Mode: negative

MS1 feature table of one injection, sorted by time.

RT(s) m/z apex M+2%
1091 662.531 2.0e1 -
1091 142.900 1.9e1 -
1091 476.653 1.8e1 -
1091 730.571 1.4e1 -
1092 359.721 2.7e1 -
1092 140.901 2.4e1 -
1092 144.902 2.3e1 -
1092 148.902 1.8e1 -
1092 500.791 1.4e1 -
1092 574.709 1.3e1 -
1092 666.557 1.3e1 -
1093 257.829 1.7e1 -
1093 606.611 1.6e1 -
1094 572.667 2.6e1 -
1094 563.637 2.1e1 -
1094 443.694 2.1e1 -
1094 215.830 2.0e1 -
1094 356.728 1.7e1 -
1094 263.825 1.5e1 -
1094 375.725 1.5e1 -
1094 723.490 1.4e1 -
1094 542.729 9.8e0 -
1095 310.786 2.7e1 -
1095 259.824 1.7e1 -
1096 712.562 2.0e1 -
1097 364.725 2.3e1 -
1097 444.687 2.1e1 -
1098 303.785 4.4e1 -
1098 299.790 2.4e1 -
1098 454.759 1.6e1 -
1098 103.920 1.5e1 -
1098 187.892 1.4e1 -
1099 248.944 4.2e1 -
1099 188.887 1.8e1 -
1100 717.572 1.7e1 -
1100 320.761 1.3e1 -
1101 437.682 1.7e1 -
1102 250.948 4.2e1 -
1102 450.698 3.8e1 -
1102 525.620 2.3e1 -
